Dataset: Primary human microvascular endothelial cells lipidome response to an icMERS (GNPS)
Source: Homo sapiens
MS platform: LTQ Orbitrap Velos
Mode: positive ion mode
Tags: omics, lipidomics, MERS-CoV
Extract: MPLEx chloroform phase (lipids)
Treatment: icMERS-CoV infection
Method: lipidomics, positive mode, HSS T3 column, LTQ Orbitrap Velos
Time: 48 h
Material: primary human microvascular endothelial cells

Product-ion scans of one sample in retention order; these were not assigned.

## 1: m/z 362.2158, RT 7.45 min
top (above 70% of base peak): [345.223]
high (30-70%): [344.256]
mid (10-30%): [99.067, 113.037, 123.163, 292.193, 304.261, 306.257]
low (below 10%): [111.025, 247.248, 289.348, 302.101, 305.369, 316.319]

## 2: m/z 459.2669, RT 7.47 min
top (above 70% of base peak): [441.367]
high (30-70%): [387.255, 442.331]
mid (10-30%): [255.202, 309.148, 329.142, 371.324, 399.365, 401.335, 403.202, 424.337, 427.502, 440.404, 450.651]

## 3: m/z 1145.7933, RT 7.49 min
top (above 70% of base peak): [787.727, 879.719, 882.758, 975.635, 982.690, 1085.484, 1129.146]
high (30-70%): [233.085, 589.196, 907.531, 952.955, 1072.896, 1113.791, 1127.873]

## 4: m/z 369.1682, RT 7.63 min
top (above 70% of base peak): [105.067]
high (30-70%): [313.113]
mid (10-30%): [249.117, 351.231]
low (below 10%): [119.087, 185.144, 233.097, 247.147, 263.086, 295.185, 309.341, 323.332, 350.350, 352.276]

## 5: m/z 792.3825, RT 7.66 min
top (above 70% of base peak): [607.720]
mid (10-30%): [605.664, 606.701, 775.581]
low (below 10%): [417.308, 757.520, 762.513, 774.480]

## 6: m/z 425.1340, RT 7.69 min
top (above 70% of base peak): [407.283]
high (30-70%): [283.175, 323.324, 379.260]
mid (10-30%): [165.077, 256.150, 309.253, 324.212, 341.258, 351.316, 365.369, 380.273, 406.441, 408.249]

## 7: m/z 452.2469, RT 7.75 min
top (above 70% of base peak): [434.376, 435.348]
high (30-70%): [99.027, 113.038]
mid (10-30%): [111.145, 123.124, 157.062, 381.387, 392.335, 393.371, 394.351, 407.374, 417.434, 437.363]

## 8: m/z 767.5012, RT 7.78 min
top (above 70% of base peak): [392.295]
mid (10-30%): [391.468, 750.618]
low (below 10%): [374.296, 376.351, 749.713]

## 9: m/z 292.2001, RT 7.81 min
top (above 70% of base peak): [209.147]
high (30-70%): [210.040, 236.103, 274.241, 275.200]
mid (10-30%): [131.040, 169.164, 170.167, 219.200, 221.234, 222.188, 235.182]
low (below 10%): [179.214, 273.298]

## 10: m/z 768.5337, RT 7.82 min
top (above 70% of base peak): [393.275, 394.315]
high (30-70%): [392.266, 751.506, 752.613]
mid (10-30%): [376.223, 377.410, 467.372, 468.414, 664.461, 725.484, 734.595, 737.487, 739.466]

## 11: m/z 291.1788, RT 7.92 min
top (above 70% of base peak): [235.061]
high (30-70%): [273.202]
mid (10-30%): [149.073, 169.159, 179.064, 209.125, 221.156]
low (below 10%): [151.178, 163.172, 231.164, 233.221, 245.267, 263.216, 274.246]

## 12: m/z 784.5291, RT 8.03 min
top (above 70% of base peak): [409.390, 755.079]
high (30-70%): [407.264, 766.707, 767.698, 784.527]
mid (10-30%): [398.310, 408.484, 559.447, 601.613, 749.525, 753.404, 754.107, 776.028]

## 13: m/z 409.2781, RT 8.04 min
top (above 70% of base peak): [391.293]
mid (10-30%): [335.269, 349.349, 351.351, 363.310, 373.218, 392.309, 394.259]
low (below 10%): [123.160, 221.164, 255.262, 309.254, 321.326, 336.246]

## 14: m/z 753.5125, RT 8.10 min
top (above 70% of base peak): [377.270]
high (30-70%): [376.275, 378.217, 736.517]
low (below 10%): [693.487, 735.602]

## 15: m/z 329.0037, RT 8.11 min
top (above 70% of base peak): [253.019]
high (30-70%): [251.007]
mid (10-30%): [174.991]
low (below 10%): [176.929, 310.251, 311.209]

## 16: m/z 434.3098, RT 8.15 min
top (above 70% of base peak): [376.259]
high (30-70%): [416.328]
mid (10-30%): [384.911, 417.249]
low (below 10%): [294.213, 323.138, 332.332, 371.360, 374.298, 383.327, 388.254, 389.277, 399.393, 415.375]

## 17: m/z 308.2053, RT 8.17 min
top (above 70% of base peak): [207.112, 224.138]
mid (10-30%): [140.143, 281.115]
low (below 10%): [102.091, 123.054, 123.116, 234.122, 271.224, 290.186]

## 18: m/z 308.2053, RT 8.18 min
top (above 70% of base peak): [207.095]
high (30-70%): [224.134, 290.216, 291.243]
low (below 10%): [97.078, 150.111, 225.142, 235.179, 250.315, 252.245, 272.331, 273.264, 276.173, 280.271]

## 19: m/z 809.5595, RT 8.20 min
top (above 70% of base peak): [434.182, 779.907]
high (30-70%): [792.663]
mid (10-30%): [398.280, 433.294, 603.569, 773.525, 791.427, 793.463, 800.631]
low (below 10%): [435.145, 669.650, 749.179, 751.362]

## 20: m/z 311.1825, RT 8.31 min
top (above 70% of base peak): [293.210]
high (30-70%): [195.107]
mid (10-30%): [237.094, 255.124, 265.213, 275.287]
low (below 10%): [123.060, 138.112, 193.184, 223.171, 251.192, 253.213, 269.182, 283.161]

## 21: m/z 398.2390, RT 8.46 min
top (above 70% of base peak): [380.278]
high (30-70%): [381.238]
mid (10-30%): [335.309, 353.294, 363.223]
low (below 10%): [282.302, 300.266, 324.322, 337.409, 338.334, 340.360, 352.215, 362.382, 366.402]

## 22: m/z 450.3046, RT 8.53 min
top (above 70% of base peak): [392.250]
mid (10-30%): [377.227, 432.286, 433.234]
low (below 10%): [376.209, 391.393, 394.107, 405.186, 415.249, 431.256, 450.309]

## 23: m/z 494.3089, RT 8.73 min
top (above 70% of base peak): [477.296]
mid (10-30%): [476.410]
low (below 10%): [209.051, 393.314]

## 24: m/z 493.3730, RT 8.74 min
top (above 70% of base peak): [102.111, 392.220]
high (30-70%): [475.305]
mid (10-30%): [380.265, 381.321, 435.271, 448.246, 476.307, 484.693]
low (below 10%): [135.078, 209.120, 325.103, 375.238, 433.244]

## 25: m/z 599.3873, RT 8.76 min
top (above 70% of base peak): [298.169]
high (30-70%): [184.121, 216.091, 385.233, 467.379, 499.268]
mid (10-30%): [302.198, 416.213]
low (below 10%): [159.054, 166.137, 459.297, 538.431, 581.412, 582.376]

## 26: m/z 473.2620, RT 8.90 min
top (above 70% of base peak): [464.787]
mid (10-30%): [360.290, 361.279, 387.210, 408.866, 417.308, 427.314, 455.429, 456.287, 465.462]
low (below 10%): [283.142, 371.323, 372.245, 428.354]

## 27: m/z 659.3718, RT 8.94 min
top (above 70% of base peak): [547.508, 642.556]
high (30-70%): [599.545, 641.441]
mid (10-30%): [337.278, 467.352, 520.550, 571.470, 585.649, 601.523, 612.627, 623.453, 629.564, 651.095]

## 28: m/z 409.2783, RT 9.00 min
top (above 70% of base peak): [391.221, 392.265]
high (30-70%): [394.331]
mid (10-30%): [327.269, 336.239, 363.348]
low (below 10%): [123.047, 255.217, 326.260, 335.403, 349.263, 353.355, 373.411, 374.317]

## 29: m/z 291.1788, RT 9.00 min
top (above 70% of base peak): [235.059]
high (30-70%): [273.194]
mid (10-30%): [169.085, 179.047, 221.200]
low (below 10%): [149.118, 151.194, 177.214, 207.156, 217.147, 233.251, 245.165, 255.269, 263.240]

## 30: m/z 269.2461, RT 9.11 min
top (above 70% of base peak): [195.116]
high (30-70%): [233.230, 237.128, 251.204]
mid (10-30%): [109.105, 123.106, 127.103, 137.094, 193.158]
low (below 10%): [135.079, 177.156, 191.175, 213.041, 223.194]

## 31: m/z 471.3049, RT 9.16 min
top (above 70% of base peak): [359.252]
mid (10-30%): [102.127, 277.227, 371.247, 424.331]
low (below 10%): [133.080, 177.128, 184.140, 302.202, 321.219, 385.136, 428.362, 453.357]

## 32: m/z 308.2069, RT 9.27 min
top (above 70% of base peak): [207.084]
high (30-70%): [224.147]
mid (10-30%): [225.129, 290.324, 291.184]

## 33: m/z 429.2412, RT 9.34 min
top (above 70% of base peak): [412.275]
mid (10-30%): [411.445, 420.836]
low (below 10%): [271.122, 316.236, 317.217, 373.142, 383.283, 384.285]

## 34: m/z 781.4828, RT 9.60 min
top (above 70% of base peak): [390.266]
mid (10-30%): [219.205, 736.647, 751.540, 763.744, 764.579, 765.561, 772.985]
low (below 10%): [392.287, 395.320, 679.566, 721.361, 723.527, 735.620]

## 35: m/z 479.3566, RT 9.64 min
top (above 70% of base peak): [392.253, 423.131]
high (30-70%): [193.062, 308.196]
mid (10-30%): [163.051, 179.046, 374.243]
low (below 10%): [102.128, 103.130, 161.035, 367.071, 447.167, 479.352]

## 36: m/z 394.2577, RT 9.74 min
top (above 70% of base peak): [310.201]
high (30-70%): [309.199, 376.248]
mid (10-30%): [308.196, 394.259]
low (below 10%): [207.113, 208.116]

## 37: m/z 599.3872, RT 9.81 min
top (above 70% of base peak): [298.209, 385.259]
high (30-70%): [216.115, 416.251, 467.379]
mid (10-30%): [184.180, 302.198, 499.442]
low (below 10%): [159.111, 166.158, 202.166, 385.871, 538.406, 581.421]

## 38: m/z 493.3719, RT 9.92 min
top (above 70% of base peak): [102.127]

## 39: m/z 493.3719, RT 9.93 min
top (above 70% of base peak): [493.374]
high (30-70%): [102.104, 392.268]
mid (10-30%): [475.320, 476.393]
low (below 10%): [135.083, 209.189, 325.292, 375.228, 381.235, 433.434, 435.363, 448.291, 484.776]

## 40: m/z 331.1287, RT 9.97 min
top (above 70% of base peak): [313.208]
high (30-70%): [275.052]
mid (10-30%): [149.067, 175.064, 209.159, 231.123, 271.102, 285.171, 314.259]
low (below 10%): [203.205, 261.284, 273.285, 289.233, 303.269]

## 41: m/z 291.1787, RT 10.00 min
top (above 70% of base peak): [235.144]
high (30-70%): [151.112, 273.223]
mid (10-30%): [169.122, 179.064, 221.164]
low (below 10%): [133.037, 149.059, 163.125, 207.118, 229.219, 245.258, 249.291, 274.004]

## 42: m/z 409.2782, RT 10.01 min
top (above 70% of base peak): [149.059]
high (30-70%): [95.084, 109.100, 123.117, 137.094, 140.106, 140.174, 204.185, 241.755, 342.141, 373.312, 391.311]
mid (10-30%): [123.078, 146.109]

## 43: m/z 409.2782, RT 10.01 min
top (above 70% of base peak): [391.301]
high (30-70%): [392.259]
mid (10-30%): [349.308]
low (below 10%): [185.231, 287.147, 309.261, 321.265, 335.297, 351.364, 353.242, 363.332, 374.355]

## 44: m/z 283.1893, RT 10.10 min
top (above 70% of base peak): [209.153, 283.187]
high (30-70%): [109.101, 163.148, 165.163, 195.137, 205.158, 233.153, 265.215]
mid (10-30%): [123.116, 151.148, 153.091, 195.101, 251.164]

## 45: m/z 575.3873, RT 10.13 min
top (above 70% of base peak): [558.416]
mid (10-30%): [515.410, 559.425]
low (below 10%): [557.513]

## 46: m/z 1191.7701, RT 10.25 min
top (above 70% of base peak): [1079.284, 1108.461, 1159.758]
high (30-70%): [553.460, 872.675, 918.514, 1020.698, 1082.713, 1104.893, 1107.105, 1121.105, 1145.866, 1161.199, 1173.588]

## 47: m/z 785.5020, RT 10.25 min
top (above 70% of base peak): [227.200]
mid (10-30%): [133.085, 139.072]
low (below 10%): [95.048, 111.044, 177.111]

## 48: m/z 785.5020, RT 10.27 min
top (above 70% of base peak): [393.271, 768.655]
high (30-70%): [392.315, 394.269, 755.298, 777.008]
mid (10-30%): [227.166, 725.574, 767.671, 777.618]
low (below 10%): [374.298, 375.291, 733.350, 756.092]

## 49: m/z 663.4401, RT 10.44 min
top (above 70% of base peak): [646.435]
high (30-70%): [603.437, 607.431]
low (below 10%): [551.330]

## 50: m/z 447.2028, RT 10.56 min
top (above 70% of base peak): [391.143]
high (30-70%): [353.177]
mid (10-30%): [341.118, 429.331, 430.304, 438.337]
low (below 10%): [141.100, 219.170, 233.089, 289.099, 297.147, 307.178, 355.106]

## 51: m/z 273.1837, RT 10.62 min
top (above 70% of base peak): [255.218]
mid (10-30%): [189.140, 215.166, 217.129, 245.219]
low (below 10%): [149.046, 151.196, 163.208, 177.180, 201.231, 203.227, 229.205, 231.217, 256.211]

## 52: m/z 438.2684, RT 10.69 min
top (above 70% of base peak): [393.256]
high (30-70%): [227.199, 291.193, 309.199, 338.231, 375.247]
mid (10-30%): [298.198, 308.196, 319.175, 337.183]
low (below 10%): [92.130, 235.116, 334.908, 389.892]

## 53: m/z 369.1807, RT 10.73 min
top (above 70% of base peak): [313.096]
mid (10-30%): [247.148, 351.268]
low (below 10%): [149.138]

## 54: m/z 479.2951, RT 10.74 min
top (above 70% of base peak): [392.293]
mid (10-30%): [461.348]
low (below 10%): [227.179, 228.167, 367.298, 391.443, 419.339, 421.405, 443.359, 460.426, 462.314]

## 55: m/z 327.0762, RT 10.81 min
top (above 70% of base peak): [309.208]
high (30-70%): [205.096]
mid (10-30%): [149.042, 169.146, 183.123, 250.994, 253.167, 267.177, 271.118, 281.303, 285.139, 291.176, 308.272]
low (below 10%): [239.236]

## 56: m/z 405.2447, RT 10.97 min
top (above 70% of base peak): [303.180]
high (30-70%): [375.250]
mid (10-30%): [170.141]
low (below 10%): [169.133, 291.193, 321.191]

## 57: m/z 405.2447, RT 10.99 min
top (above 70% of base peak): [303.189, 375.257]
mid (10-30%): [170.140]
low (below 10%): [169.134, 303.829, 387.277]

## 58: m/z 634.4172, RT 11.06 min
top (above 70% of base peak): [617.365, 626.021]
mid (10-30%): [562.969]
low (below 10%): [235.077, 277.199, 279.104, 321.162, 352.858, 505.270, 604.317]

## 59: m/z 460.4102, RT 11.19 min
top (above 70% of base peak): [348.312]
mid (10-30%): [140.124, 321.285, 443.271]
low (below 10%): [347.345, 349.277, 353.249, 442.347]

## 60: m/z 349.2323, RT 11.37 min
top (above 70% of base peak): [279.143, 331.271]
high (30-70%): [249.110]
mid (10-30%): [303.245]
low (below 10%): [109.128, 149.018, 195.130, 233.189, 247.200, 291.139, 293.177, 313.354, 321.227, 332.323]

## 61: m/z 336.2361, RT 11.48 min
top (above 70% of base peak): [291.065, 318.233]
mid (10-30%): [195.224, 196.176, 230.221, 264.132, 280.160, 300.296, 319.231]
low (below 10%): [89.022, 177.111, 178.076, 235.143, 304.179]

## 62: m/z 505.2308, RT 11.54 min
top (above 70% of base peak): [393.271, 467.372, 487.260]
mid (10-30%): [227.203, 383.159, 399.147, 445.296, 447.422, 449.262, 469.335, 488.295]
low (below 10%): [369.242, 459.385, 460.301]

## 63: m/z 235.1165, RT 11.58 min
top (above 70% of base peak): [165.184, 179.171]
high (30-70%): [151.185, 217.199]
mid (10-30%): [135.167, 137.137, 149.162, 175.178, 177.194, 193.013, 207.172]
low (below 10%): [147.053, 161.206, 189.214]

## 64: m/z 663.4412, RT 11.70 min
top (above 70% of base peak): [646.444]
high (30-70%): [603.483]
mid (10-30%): [607.445]
low (below 10%): [551.537, 655.218]

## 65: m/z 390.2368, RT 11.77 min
top (above 70% of base peak): [306.233]
mid (10-30%): [307.159]
low (below 10%): [223.081, 362.252]

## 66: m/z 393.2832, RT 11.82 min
top (above 70% of base peak): [309.200]
high (30-70%): [308.195, 375.246]
mid (10-30%): [149.059, 307.184, 333.238, 337.023]
low (below 10%): [207.111, 208.116, 233.150, 261.145, 271.132, 281.208, 306.182]

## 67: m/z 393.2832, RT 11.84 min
top (above 70% of base peak): [375.279, 376.261]
mid (10-30%): [309.201]
low (below 10%): [308.199, 337.075]

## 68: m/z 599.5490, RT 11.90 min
top (above 70% of base peak): [487.433, 599.550]
high (30-70%): [460.408]
mid (10-30%): [486.529, 581.484]
low (below 10%): [140.085, 348.246, 488.434]

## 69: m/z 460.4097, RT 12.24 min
top (above 70% of base peak): [348.281]
mid (10-30%): [140.071, 321.255]
low (below 10%): [347.338, 349.272, 443.366]

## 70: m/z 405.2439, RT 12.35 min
top (above 70% of base peak): [303.163, 375.257]
mid (10-30%): [170.126]
low (below 10%): [169.139, 387.299]

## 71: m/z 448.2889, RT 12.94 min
top (above 70% of base peak): [390.237]
mid (10-30%): [430.314, 439.704]
low (below 10%): [342.156, 403.304, 431.250, 440.343]

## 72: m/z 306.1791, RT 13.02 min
top (above 70% of base peak): [306.180]
low (below 10%): [91.053, 92.057, 212.237, 213.240, 222.123, 223.107]

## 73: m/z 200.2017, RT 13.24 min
top (above 70% of base peak): [182.171, 183.176]
mid (10-30%): [111.096, 140.104, 158.936, 165.181, 172.139]
low (below 10%): [114.109, 142.167, 143.000, 154.196, 157.185, 173.089, 185.234]

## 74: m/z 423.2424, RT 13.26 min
top (above 70% of base peak): [405.308]
mid (10-30%): [283.248, 363.284, 377.330, 378.284, 387.371, 406.264]
low (below 10%): [133.120, 149.107, 229.249, 335.388, 349.280, 365.356, 367.168]

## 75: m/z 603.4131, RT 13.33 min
top (above 70% of base peak): [491.296]
high (30-70%): [277.209, 321.196, 515.407, 559.419]
mid (10-30%): [133.050, 177.096, 221.091, 265.123, 279.161, 299.191, 309.181, 585.330]
low (below 10%): [503.177]

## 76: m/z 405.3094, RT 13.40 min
top (above 70% of base peak): [170.141, 303.180, 405.306]
high (30-70%): [375.250]
mid (10-30%): [169.133]
low (below 10%): [291.193, 321.191]

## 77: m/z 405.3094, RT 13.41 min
top (above 70% of base peak): [303.158, 375.255]
high (30-70%): [170.134]
low (below 10%): [169.140, 387.261]

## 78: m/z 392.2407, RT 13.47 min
top (above 70% of base peak): [307.183, 308.186, 392.243]
mid (10-30%): [306.180]
low (below 10%): [374.243]

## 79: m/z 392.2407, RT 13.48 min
top (above 70% of base peak): [307.254, 308.204]
high (30-70%): [374.316]
mid (10-30%): [306.273, 309.171]
low (below 10%): [224.145, 289.228, 290.220, 363.295, 364.296]

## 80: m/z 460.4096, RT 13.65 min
top (above 70% of base peak): [348.329, 443.307]
high (30-70%): [404.247, 442.411]
mid (10-30%): [321.252, 349.242, 403.320, 415.319, 425.286]
low (below 10%): [140.147, 347.296, 397.301, 407.417, 451.676]

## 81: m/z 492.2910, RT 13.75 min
top (above 70% of base peak): [492.296]
mid (10-30%): [379.220, 380.252, 405.261, 447.230, 474.337, 475.281, 483.711]
low (below 10%): [363.267, 364.210, 391.244, 392.822, 434.295, 457.376]

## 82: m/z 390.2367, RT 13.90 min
top (above 70% of base peak): [306.197]
mid (10-30%): [307.152, 390.243]
low (below 10%): [223.086, 362.272]

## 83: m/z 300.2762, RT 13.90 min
top (above 70% of base peak): [300.277]
high (30-70%): [140.143]
mid (10-30%): [263.732]
low (below 10%): [141.147, 264.234, 291.763]

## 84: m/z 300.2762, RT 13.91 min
top (above 70% of base peak): [140.106]
high (30-70%): [263.874]
mid (10-30%): [282.280, 291.730]
low (below 10%): [141.097, 244.264, 283.198, 292.362]

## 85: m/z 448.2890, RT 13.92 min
top (above 70% of base peak): [390.235]
low (below 10%): [430.367, 431.378]

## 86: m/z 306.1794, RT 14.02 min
top (above 70% of base peak): [223.126]
high (30-70%): [222.136, 288.290]
mid (10-30%): [123.131, 180.157, 183.167, 184.173, 250.154, 289.168]
low (below 10%): [127.160, 166.196, 261.215, 271.287, 287.152]

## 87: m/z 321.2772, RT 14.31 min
top (above 70% of base peak): [303.233]
mid (10-30%): [149.137, 209.127, 263.254, 265.263, 285.220]
low (below 10%): [123.112, 137.173, 151.135, 233.211, 247.228, 251.126, 261.191, 275.293]

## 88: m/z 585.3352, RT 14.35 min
top (above 70% of base peak): [371.185]
high (30-70%): [216.069]
low (below 10%): [159.069, 298.153, 331.131, 371.829, 453.293, 538.447]

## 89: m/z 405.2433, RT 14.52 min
top (above 70% of base peak): [303.194, 375.282]
mid (10-30%): [170.136]
low (below 10%): [169.164, 387.304]

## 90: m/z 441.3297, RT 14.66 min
top (above 70% of base peak): [315.161]
mid (10-30%): [334.676, 423.318]
low (below 10%): [133.142, 216.158, 291.193, 335.317, 381.295, 385.129, 391.763, 424.329, 432.820]

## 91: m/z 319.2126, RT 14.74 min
top (above 70% of base peak): [263.104, 301.245]
high (30-70%): [197.126]
mid (10-30%): [137.133, 149.086, 179.130, 207.058, 217.159]
low (below 10%): [123.063, 135.130, 151.112, 165.112, 261.216, 273.227]
